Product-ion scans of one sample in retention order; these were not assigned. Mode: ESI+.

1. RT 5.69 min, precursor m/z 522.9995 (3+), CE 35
133.0852=738
173.4625=999
177.1113=343
199.1245=219
221.1372=307
367.8672=136
542.2309=129
1043.3313=131
1084.6461=136
1498.8243=123

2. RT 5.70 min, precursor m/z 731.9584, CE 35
87.0441=300
89.0599=999
99.8925=143
133.0861=700
144.8752=147
177.1128=432
307.3459=155
488.7216=180
621.7493=144
689.3763=141

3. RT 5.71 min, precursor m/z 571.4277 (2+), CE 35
133.0853=985
173.4603=999
177.1115=684
215.1784=217
221.1376=476
241.8448=213
360.3140=211
840.0279=235
905.6863=264
965.5865=234

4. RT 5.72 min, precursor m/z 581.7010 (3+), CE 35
173.4560=949
173.4655=999
177.1119=395
221.1378=388
226.8163=262
282.2780=517
460.1281=266
537.5312=329
898.8675=298
1048.6263=280

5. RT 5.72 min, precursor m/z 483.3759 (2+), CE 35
133.0854=438
133.5868=125
173.4624=999
177.1114=290
283.1748=312
284.1774=116
326.0535=118
340.2092=164
542.7935=125
664.4545=144

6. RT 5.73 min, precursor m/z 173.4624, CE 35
57.0866=581
70.0648=999
107.0990=719
116.0698=897
118.8347=658

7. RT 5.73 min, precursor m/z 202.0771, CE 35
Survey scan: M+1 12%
80.2526=40
99.7603=32
106.5681=32
173.4634=267
196.3803=29
198.4619=31
202.0770=999

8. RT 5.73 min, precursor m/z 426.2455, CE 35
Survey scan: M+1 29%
102.0270=770
186.9058=672
216.8180=772
216.9544=948
345.7024=719
356.8789=999
394.2831=772

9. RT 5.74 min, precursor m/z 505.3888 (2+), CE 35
133.0852=999
134.0891=176
173.4570=778
173.4662=428
177.1111=400
199.1244=177
221.1376=318
405.1167=158
547.3318=208
1006.9889=156

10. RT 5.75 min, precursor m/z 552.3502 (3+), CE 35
164.9000=198
173.4559=795
173.4653=999
177.1112=488
221.1374=245
224.2808=196
283.1743=265
354.5908=198
535.4559=414
793.7326=207

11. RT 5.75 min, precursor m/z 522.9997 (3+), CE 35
133.0853=883
173.4613=999
177.1114=364
199.1249=397
221.1370=330
463.6000=311
479.6077=287
651.1302=297
1126.7119=287
1228.9434=300

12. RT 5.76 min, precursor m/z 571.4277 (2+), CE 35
133.0852=654
173.4556=562
173.4651=999
177.1115=240
476.2685=113
546.0190=110
785.4907=161
803.8217=118
861.6636=132
981.8256=109

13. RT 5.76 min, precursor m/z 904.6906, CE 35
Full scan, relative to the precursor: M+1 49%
101.0141=424
125.9700=524
133.0851=999
135.1140=487
154.1589=560
381.8467=717
497.4879=776
547.0009=682
638.8210=774

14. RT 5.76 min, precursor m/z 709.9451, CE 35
87.0440=186
89.0599=999
133.0862=518
177.1126=158
221.1380=139
496.2717=217
561.2192=112
581.6081=114
610.5226=107
664.4589=139

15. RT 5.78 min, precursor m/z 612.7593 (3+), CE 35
173.4631=999
277.5296=102
344.4510=95
408.3720=93
595.4745=283
648.3357=98
658.2098=98
686.8976=93
1445.1985=112
1557.9928=94

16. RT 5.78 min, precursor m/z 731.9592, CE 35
87.0440=240
89.0599=999
133.0862=670
177.1125=358
207.0213=121
221.1390=151
367.1484=115
544.5317=118

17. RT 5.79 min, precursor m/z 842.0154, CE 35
89.0593=999
128.8855=322
133.0851=771
177.1110=390
201.0095=406
258.9990=415
516.2032=400
540.2520=486
543.5918=435
798.8782=481

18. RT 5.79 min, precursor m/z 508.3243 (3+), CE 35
133.0853=431
173.4601=999
177.1117=187
221.1385=85
350.0312=79
470.8647=100
491.4300=368
714.9210=80
985.8832=82
1205.0922=85

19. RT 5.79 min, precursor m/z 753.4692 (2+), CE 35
133.0853=999
147.3498=298
147.3594=372
147.3686=274
173.4626=310
177.1115=551
221.1372=301
243.1511=211
636.4606=233
753.4695=230

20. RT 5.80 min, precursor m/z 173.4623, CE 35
50.8064=408
70.0648=999
79.9399=473
93.6078=395
98.8407=474
109.7389=463
117.2638=470
124.6035=450
150.2606=461
173.4656=826

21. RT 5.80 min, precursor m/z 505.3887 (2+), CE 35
133.0852=999
173.4578=349
177.1115=504
199.1247=213
221.1379=381
362.2221=278
362.5314=155
503.3010=165
547.3304=157
635.3838=195

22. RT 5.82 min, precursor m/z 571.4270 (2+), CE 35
133.0853=999
173.4619=370
177.1113=476
221.1378=193
243.6532=183
251.6078=129
563.4156=202
691.0735=132
691.8749=135
785.5002=141

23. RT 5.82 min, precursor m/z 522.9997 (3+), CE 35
133.0853=999
173.4562=345
173.4654=447
177.1114=595
199.1243=236
221.1374=312
767.7359=196
1465.6218=211
1474.3425=200
1490.6088=198

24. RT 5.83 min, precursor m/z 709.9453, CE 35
87.0442=252
89.0598=999
133.0861=759
177.1127=321
283.9322=113
496.2715=236
552.3323=199
608.3940=114
636.1937=112
664.4604=213

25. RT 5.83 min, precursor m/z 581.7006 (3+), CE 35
147.3467=532
147.3562=783
147.3638=600
155.0980=471
173.4604=999
177.1115=922
281.2949=595
282.2782=761
377.4600=545
537.5330=612

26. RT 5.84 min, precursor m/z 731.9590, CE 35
87.0442=225
89.0599=999
133.0863=661
145.1303=88
175.0975=80
177.1124=171
299.1878=81
339.2229=90
385.8943=101
411.2925=83

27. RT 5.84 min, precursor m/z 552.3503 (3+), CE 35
173.4541=239
173.4634=999
177.1113=198
199.1245=121
207.6374=123
221.1376=191
243.1510=129
535.4551=467
789.7357=120
1082.4208=123

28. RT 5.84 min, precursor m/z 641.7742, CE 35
87.0438=428
89.0592=999
133.0853=601
177.1112=485
230.9021=330
380.2775=345

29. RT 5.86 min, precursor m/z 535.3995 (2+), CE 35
133.0853=625
157.7379=196
173.4628=999
177.1114=350
243.3707=179
285.5525=197
299.2638=182
318.7910=311
471.7958=476
642.9548=248

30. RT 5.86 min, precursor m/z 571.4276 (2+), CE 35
133.0853=821
173.4571=999
173.4667=478
177.1114=522
221.1380=200
251.7468=116
260.2754=120
593.3589=120
727.5344=122
768.1906=126

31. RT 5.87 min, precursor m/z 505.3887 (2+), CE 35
133.0851=646
173.4539=135
173.4630=999
177.1109=200
199.1242=120
221.1374=242
222.5508=105
281.8337=116
362.2213=262
547.3308=129

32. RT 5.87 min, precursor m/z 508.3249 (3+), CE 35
133.0853=999
136.0754=182
173.4568=273
173.4649=312
177.1115=457
199.1243=207
221.1374=307
223.1071=184
491.4302=683
1295.2798=200

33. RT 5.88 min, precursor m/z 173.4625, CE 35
70.0648=999
114.0908=415
116.0705=577
118.9847=420
147.0942=444
168.1116=539

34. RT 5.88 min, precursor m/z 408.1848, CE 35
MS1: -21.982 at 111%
89.0591=77
110.0398=43
133.0853=46
162.0533=48
195.1218=89
264.0941=48
325.7986=41
363.1627=65
408.1848=999

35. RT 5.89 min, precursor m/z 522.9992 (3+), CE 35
133.0854=999
147.3550=305
147.3640=225
147.3718=184
173.4587=364
177.1117=438
199.1248=286
221.1372=328
350.6315=173
692.7708=227

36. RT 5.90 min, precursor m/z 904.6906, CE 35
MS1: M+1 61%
133.0855=999
177.1115=791
267.8088=755
368.4386=801
387.9996=705
418.9074=708
442.4784=837
537.6402=734
537.8523=730
696.4058=853

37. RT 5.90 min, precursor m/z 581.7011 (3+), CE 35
147.3410=560
147.3491=610
147.3589=816
147.3673=841
173.4583=665
177.1120=999
221.1371=982
282.2785=789
448.8762=625
537.5360=739

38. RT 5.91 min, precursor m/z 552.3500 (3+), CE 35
173.4557=815
173.4654=999
177.1114=906
265.7322=242
439.8559=209
460.5108=202
535.4550=971
1029.1896=211
1195.0464=208
1604.9359=284

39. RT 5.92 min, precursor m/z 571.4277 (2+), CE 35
133.0853=999
173.4608=822
177.1116=486
199.1244=133
221.1379=253
228.3195=147
428.7616=137
449.8099=137
554.9048=150
563.4170=173

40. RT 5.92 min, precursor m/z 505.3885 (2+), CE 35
133.0853=700
173.4611=999
177.1115=445
188.9062=108
221.1378=184
362.2218=418
503.3063=115
547.3257=142
689.1136=113
846.7591=117

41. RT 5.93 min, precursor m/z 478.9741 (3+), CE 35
133.0853=500
173.4573=999
173.4667=416
177.1115=308
221.1375=430
268.4995=190
385.9475=183
1053.3206=188
1106.0524=181
1118.0364=182

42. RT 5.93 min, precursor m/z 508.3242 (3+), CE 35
133.0853=889
147.3442=276
147.3540=263
147.3632=264
147.3727=203
173.4601=344
177.1114=595
491.4295=999
1077.9915=204
1236.9592=206

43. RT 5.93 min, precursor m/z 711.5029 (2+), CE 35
133.0854=349
173.4627=999
177.1120=114
199.1255=86
292.3206=93
348.9384=93
517.6478=87
649.9003=94
820.2986=90
1101.4424=99

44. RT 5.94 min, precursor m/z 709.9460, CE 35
82.8889=108
87.0440=234
89.0598=999
133.0862=413
177.1123=250
328.7864=135
495.2683=108
496.2708=240
664.4589=273
669.6033=108

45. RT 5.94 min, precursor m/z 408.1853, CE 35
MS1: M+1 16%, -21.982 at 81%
70.0739=33
89.0593=55
139.9986=27
195.1217=93
200.8240=27
208.2198=31
264.0948=41
363.1614=59
398.1104=29
408.1843=999

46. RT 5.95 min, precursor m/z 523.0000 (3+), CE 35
133.0853=999
147.3486=346
147.3579=335
147.3676=224
147.3773=249
173.4598=375
177.1111=525
1290.4908=252
1464.4200=243
1524.6770=211

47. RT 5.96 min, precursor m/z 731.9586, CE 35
87.0440=173
89.0599=999
131.0703=116
133.0863=568
169.1800=98
177.1122=191
221.1382=170
514.5030=96

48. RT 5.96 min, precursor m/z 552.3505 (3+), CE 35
173.4557=762
173.4654=999
177.1113=708
220.2505=259
221.1381=461
535.4550=932
591.8459=283
661.4609=280
882.0776=260
969.6796=272

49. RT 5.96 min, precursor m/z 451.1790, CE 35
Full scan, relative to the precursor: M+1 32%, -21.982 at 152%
76.0132=29
147.1414=32
222.2706=27
253.1139=55
268.8232=28
274.8367=30
290.9811=28
327.7792=33
377.1429=107
451.1789=999

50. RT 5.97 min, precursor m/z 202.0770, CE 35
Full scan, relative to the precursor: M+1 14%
62.0598=31
70.0649=46
93.8963=30
100.0304=32
100.0751=55
102.0909=38
128.0701=73
177.0278=30
202.0770=999

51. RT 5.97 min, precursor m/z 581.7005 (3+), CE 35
147.3409=365
147.3582=551
147.3669=375
147.3762=512
173.4635=376
177.1117=796
282.2791=550
537.5341=999
923.8457=343
1354.4968=377

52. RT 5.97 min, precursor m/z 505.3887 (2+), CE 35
133.0852=999
173.4567=509
173.4661=418
177.1111=440
221.1375=364
362.2216=368
459.2840=170
591.3632=193
816.6413=174
947.4461=173

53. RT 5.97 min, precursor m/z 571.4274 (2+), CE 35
133.0853=999
134.0884=121
173.4587=732
177.1115=322
199.1252=165
221.1371=168
283.1740=131
428.7641=158
504.0393=127
861.6727=141

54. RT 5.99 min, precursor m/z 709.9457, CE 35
87.0441=130
89.0599=999
90.0632=105
102.0677=123
133.0863=629
177.1125=257
221.1389=148
496.2711=255
606.0883=91
664.4596=244

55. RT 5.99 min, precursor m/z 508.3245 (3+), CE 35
133.0852=999
173.4562=972
173.4659=988
177.1115=450
203.1948=196
221.1377=207
283.1743=201
374.6697=197
428.9495=214
491.4291=629

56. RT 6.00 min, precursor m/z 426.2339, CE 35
91.1264=964
108.1005=894
121.9498=860
154.8728=971
202.8871=999
288.1929=995

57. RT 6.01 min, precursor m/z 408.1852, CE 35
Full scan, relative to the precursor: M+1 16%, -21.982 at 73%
86.1166=40
102.9470=40
133.0853=63
142.0122=44
168.9552=37
195.1219=90
363.1646=45
408.1848=999

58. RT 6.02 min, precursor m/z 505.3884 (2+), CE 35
133.0852=806
173.4615=999
177.1113=399
221.1376=462
243.1513=168
362.2217=461
503.3044=183
534.9490=172
547.3295=248
591.3587=143

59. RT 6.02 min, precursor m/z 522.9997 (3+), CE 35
133.0854=649
155.0983=117
173.4621=999
177.1114=500
221.1368=214
304.0380=121
309.1882=146
1097.2899=143
1391.6960=177
1536.1040=117

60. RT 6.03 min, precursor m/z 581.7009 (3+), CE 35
147.3559=858
147.3634=699
173.4609=978
177.1117=903
199.1246=740
221.1376=584
282.2781=810
283.1731=647
537.5323=999
1495.9557=549

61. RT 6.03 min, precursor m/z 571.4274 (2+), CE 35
133.0853=949
134.0888=151
173.4574=999
173.4671=397
177.1112=411
205.8399=126
221.1378=170
221.6391=160
563.4136=139
1050.1976=146

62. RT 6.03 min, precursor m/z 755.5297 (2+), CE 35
133.0853=349
173.4590=999
177.1114=139
221.1376=121
222.2367=92
875.5875=95
1015.9474=115
1033.9839=117
1152.3723=105
1461.5402=94

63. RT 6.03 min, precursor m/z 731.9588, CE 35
87.0441=306
89.0599=999
98.9848=92
133.0863=643
148.1559=88
177.1125=347
221.1389=128
392.8661=93
469.4492=98

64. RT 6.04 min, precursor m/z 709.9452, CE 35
87.0443=267
89.0599=999
133.0864=541
153.8224=97
177.1129=279
199.1256=107
259.8612=89
482.7167=105
664.4624=108
689.4544=92

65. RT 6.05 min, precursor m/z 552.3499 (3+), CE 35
173.4632=905
177.1114=576
221.1378=466
243.1506=371
276.0552=249
283.1744=376
535.4543=999
800.4442=263
824.9866=248
1571.0459=257

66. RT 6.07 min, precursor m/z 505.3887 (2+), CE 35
133.0854=999
173.4546=195
173.4638=992
177.1115=311
221.1375=300
362.2208=257
457.2255=162
503.3062=242
547.3300=182
913.5556=167

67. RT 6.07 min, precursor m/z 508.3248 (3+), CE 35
133.0853=999
173.4569=690
173.4665=425
177.1113=525
199.1245=369
221.1375=326
245.6598=175
265.1637=181
491.4293=725
1036.7788=183

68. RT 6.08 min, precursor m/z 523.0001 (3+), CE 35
133.0852=999
173.4568=364
173.4660=260
177.1112=397
199.1236=186
221.1373=177
243.1497=158
346.6710=156
679.4114=165
814.1962=168

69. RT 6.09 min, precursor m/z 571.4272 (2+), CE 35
133.0852=815
134.0885=221
173.4565=999
173.4662=788
177.1113=572
221.1373=377
221.6397=173
243.6524=184
283.1752=176
905.6886=186

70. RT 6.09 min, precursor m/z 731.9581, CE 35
87.0442=221
89.0599=999
109.9363=94
133.0862=607
155.0991=124
177.1127=221
221.0266=91
221.1390=142
243.1544=91
514.7861=88

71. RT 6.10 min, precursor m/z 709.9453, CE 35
87.0442=352
89.0598=999
133.0863=794
177.1127=413
199.1256=173
202.2156=87
221.1387=149
265.1642=88
355.1321=98
664.4600=180

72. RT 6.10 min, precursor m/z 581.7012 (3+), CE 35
147.3514=543
147.3609=618
147.3693=534
173.4596=639
177.1118=999
221.1378=475
315.3756=361
519.4223=358
637.1367=400
1241.6901=383

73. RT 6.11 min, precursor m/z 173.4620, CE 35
52.9889=840
54.0845=858
56.9867=817
66.0522=923
86.0597=937
105.9859=999
111.1230=847
120.9974=941

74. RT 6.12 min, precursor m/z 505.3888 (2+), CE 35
133.0852=879
173.4552=291
173.4638=999
177.1114=453
221.1373=196
362.2208=255
547.3342=156
591.3553=209
720.7013=131
796.0780=129

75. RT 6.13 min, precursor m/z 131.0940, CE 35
60.0553=48
70.0648=421
71.0681=999
72.0521=104
86.0596=30
113.0898=70

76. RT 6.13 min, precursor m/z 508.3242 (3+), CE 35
133.0852=999
147.3416=238
147.3485=251
147.3559=410
147.3632=343
147.3704=232
147.3776=248
173.4621=299
177.1112=644
491.4292=644

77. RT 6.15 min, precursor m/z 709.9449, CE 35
87.0443=318
89.0599=999
114.1450=95
133.0863=678
166.9404=88
177.1127=288
221.1386=106
415.2592=103
424.9796=98
664.4560=151

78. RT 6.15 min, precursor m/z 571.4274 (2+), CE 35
133.0852=999
173.4554=547
173.4650=971
177.1112=568
199.6263=219
221.1377=390
221.6390=264
265.1645=195
732.1616=174
1133.4725=201

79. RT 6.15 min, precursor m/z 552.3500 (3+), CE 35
147.3463=290
147.3553=358
147.3645=363
147.3734=244
173.4640=326
177.1114=870
197.6748=229
221.1376=587
454.7661=223
535.4551=999

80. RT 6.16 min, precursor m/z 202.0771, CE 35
64.4456=33
88.3249=41
123.7276=34
147.3499=55
147.3605=85
147.3716=38
147.3793=49
166.2885=36
173.4585=55
202.0769=999

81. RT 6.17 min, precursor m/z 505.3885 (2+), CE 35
133.0853=999
147.3446=179
147.3528=250
147.3633=300
147.3721=219
173.4597=264
177.1114=442
221.1379=386
362.2214=322
503.3061=184

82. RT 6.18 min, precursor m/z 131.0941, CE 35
60.0553=48
70.0648=422
71.0681=999
72.0521=93
86.0596=41
113.0898=76

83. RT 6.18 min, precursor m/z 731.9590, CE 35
87.0441=174
89.0599=999
94.1279=101
133.0862=845
177.1127=321
221.1393=259
396.2321=101
469.5713=107
520.2529=114
521.2093=97

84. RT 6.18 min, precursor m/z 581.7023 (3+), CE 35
147.3422=426
147.3512=412
147.3613=531
147.3698=346
147.3788=383
155.0982=303
173.4601=537
177.1115=999
537.5363=336
1227.2688=325

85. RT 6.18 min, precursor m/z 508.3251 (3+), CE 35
133.0853=797
173.4631=999
177.1113=263
221.1375=247
491.4299=442
770.1190=129
830.8037=164
867.4691=136
868.1069=126
1058.4391=123

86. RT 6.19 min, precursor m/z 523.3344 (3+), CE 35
133.0854=989
173.4575=999
173.4668=292
177.1114=554
221.1374=355
225.5437=159
269.2612=164
285.7473=157
456.4903=160
1204.4218=178

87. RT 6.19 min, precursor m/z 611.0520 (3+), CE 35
173.4607=999
177.1113=260
221.1374=114
227.8181=77
285.9739=79
305.9053=83
322.2819=78
456.2427=147
706.2720=95
1198.6329=84

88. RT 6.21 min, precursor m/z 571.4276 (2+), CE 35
117.0904=148
133.0853=999
147.3392=154
147.3487=168
147.3582=232
147.3682=208
173.4589=234
177.1114=367
221.1381=258
563.4175=162

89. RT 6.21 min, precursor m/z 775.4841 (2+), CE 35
133.0854=518
173.4548=396
173.4644=999
177.1112=224
221.1377=247
243.1493=119
749.5368=144
934.1541=119
1005.6221=114
1136.9746=116

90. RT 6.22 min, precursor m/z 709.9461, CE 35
87.0443=256
89.0599=999
131.0703=116
133.0863=469
177.1129=355
221.1387=120
440.2091=83
516.6114=75
611.4653=75
664.4562=133

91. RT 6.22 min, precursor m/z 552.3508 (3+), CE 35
147.3563=433
147.3659=405
147.3740=315
155.0985=338
173.4642=387
175.0959=285
177.1113=798
221.1374=888
283.1751=306
535.4561=999

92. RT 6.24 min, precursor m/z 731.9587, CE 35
87.0442=270
89.0599=999
94.9722=85
133.0863=524
150.9959=82
177.1128=234
221.1380=90
346.9379=70
481.5096=71
631.8748=73

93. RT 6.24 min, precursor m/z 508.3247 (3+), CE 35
133.0853=999
147.3453=179
147.3535=323
147.3639=200
147.3725=165
173.4621=298
177.1115=502
199.1246=200
239.1475=172
491.4294=542

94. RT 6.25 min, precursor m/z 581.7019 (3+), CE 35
155.0980=129
173.4620=999
177.1112=341
221.1377=263
243.1505=138
265.1631=115
282.2780=207
516.0428=125
619.1831=138
720.9400=120

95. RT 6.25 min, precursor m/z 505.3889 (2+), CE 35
133.0853=999
147.3511=228
147.3612=284
173.4630=278
177.1115=485
199.1245=189
221.1376=381
362.2217=370
547.3301=224
652.4049=201

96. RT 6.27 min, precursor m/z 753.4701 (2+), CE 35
133.0853=999
147.3400=137
147.3493=178
147.3588=245
147.3678=179
147.3769=171
173.4639=205
177.1115=542
221.1374=183
745.4475=140

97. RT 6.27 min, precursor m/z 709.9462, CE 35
87.0442=257
89.0599=999
102.0676=103
133.0863=650
177.1127=309
221.1391=190
440.2083=79
496.2716=135
551.3333=77
664.4596=137

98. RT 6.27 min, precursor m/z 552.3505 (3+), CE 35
173.4570=999
173.4666=526
177.1115=524
199.1246=290
221.1377=473
243.6528=176
283.1747=195
535.4545=623
784.4857=200
936.8925=171

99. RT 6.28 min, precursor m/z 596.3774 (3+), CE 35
173.4626=999
177.1114=381
221.1376=146
243.1507=127
245.0730=104
354.9273=112
356.8130=123
495.4397=109
520.2424=129
579.4818=459

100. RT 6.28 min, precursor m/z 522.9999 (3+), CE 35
133.0853=999
147.3550=285
147.3639=223
147.3732=206
173.4618=310
177.1114=754
199.1243=205
221.1378=570
711.6031=201
712.6453=203

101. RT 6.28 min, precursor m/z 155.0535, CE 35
53.8837=576
59.8152=600
60.5123=692
60.8396=628
73.6329=606
80.2632=634
80.3389=617
91.3775=663
137.7809=660
155.0530=999

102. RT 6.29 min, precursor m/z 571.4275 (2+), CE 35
133.0853=605
173.4630=999
177.1116=334
221.1375=168
370.9923=96
428.7625=207
563.4170=159
913.9047=109
1044.5583=109
1100.4647=109

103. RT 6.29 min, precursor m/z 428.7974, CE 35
113.1541=613
254.1129=999
317.1120=618
418.4199=664

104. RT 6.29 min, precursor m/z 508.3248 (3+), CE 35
133.0853=999
173.4628=925
177.1114=631
221.1376=405
239.1475=148
491.4294=423
622.3248=125
645.7585=143
645.8209=149
658.6887=160

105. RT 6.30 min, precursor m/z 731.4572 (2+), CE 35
133.0853=878
173.4583=999
173.4673=161
177.1115=405
199.1244=224
221.1378=269
638.0938=92
985.6221=111
1104.4340=95
1137.7001=110

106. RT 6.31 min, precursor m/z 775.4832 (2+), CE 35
133.0852=555
173.4607=999
177.1115=283
221.1373=193
309.1896=134
355.0686=181
355.2298=127
537.9077=107
1182.9111=123
1247.5544=126

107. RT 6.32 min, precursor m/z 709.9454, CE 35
87.0441=201
89.0599=999
102.9454=93
123.0363=89
133.0863=552
153.8542=88
155.0985=103
177.1129=308
431.1307=102
474.9531=106

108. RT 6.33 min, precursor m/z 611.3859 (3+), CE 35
147.3529=506
147.3612=519
147.3787=370
173.4576=376
173.4645=398
177.1114=999
221.1373=693
265.1627=428
1413.8877=342
1604.1637=338

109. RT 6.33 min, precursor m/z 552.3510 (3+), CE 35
155.0982=229
173.4572=999
173.4667=502
177.1114=838
199.1245=182
221.1379=499
353.2163=217
535.4547=551
828.5126=175
874.8217=172

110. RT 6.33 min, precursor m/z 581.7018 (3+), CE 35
173.4593=999
177.1113=604
200.4743=127
221.1376=371
282.2778=235
309.1903=115
537.5338=349
825.7551=146
835.7573=121
1622.9167=125

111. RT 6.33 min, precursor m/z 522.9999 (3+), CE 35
133.0852=999
147.3453=102
147.3539=184
147.3625=146
147.3720=104
147.3811=102
173.4594=152
177.1113=614
199.1246=192
221.1374=412

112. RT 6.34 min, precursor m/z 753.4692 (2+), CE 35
133.0853=714
173.4609=999
177.1115=302
199.1240=113
221.1376=304
243.1511=108
488.9697=82
542.9863=77
704.7806=87
1005.6316=101

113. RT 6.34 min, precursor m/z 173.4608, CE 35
51.2988=130
54.5869=121
62.8769=126
69.3452=125
70.2381=144
74.5694=137
76.5697=144
102.2953=123
135.1519=136
173.4645=999

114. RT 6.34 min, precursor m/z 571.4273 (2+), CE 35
133.0853=999
134.0889=222
147.3519=199
147.3620=303
173.4631=224
177.1112=480
428.7620=199
497.7130=224
567.2772=172
1007.7076=181

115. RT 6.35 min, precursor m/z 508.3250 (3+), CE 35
133.0853=999
173.4604=957
177.1112=550
199.1243=132
200.1273=132
221.1375=415
491.4294=410
493.2471=126
600.4199=132
1307.2208=160

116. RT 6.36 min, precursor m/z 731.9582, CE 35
87.0441=231
89.0598=999
133.0862=819
155.1000=88
177.1129=263
209.1013=92
221.1390=147
239.9411=85
469.7513=86
670.3860=83

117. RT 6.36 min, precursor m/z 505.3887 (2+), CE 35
133.0853=433
171.2174=92
173.4623=999
177.1115=297
221.1376=102
339.4679=90
362.2212=222
591.3597=104
635.3831=89
648.0377=88

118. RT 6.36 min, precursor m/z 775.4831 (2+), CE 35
133.0853=999
147.3481=165
147.3571=280
147.3662=156
147.3752=189
173.4609=230
177.1114=355
221.1373=186
309.1895=178
767.4703=236

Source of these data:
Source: Homo sapiens
Instrument: Obitrap ID-X Tribrid
This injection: method: HILIC, positive ESI, metabolomics; clinical group: deceased body donor; decomposition stage: Skeletonised; time: 790 days post-mortem; material: tibial bone
Study: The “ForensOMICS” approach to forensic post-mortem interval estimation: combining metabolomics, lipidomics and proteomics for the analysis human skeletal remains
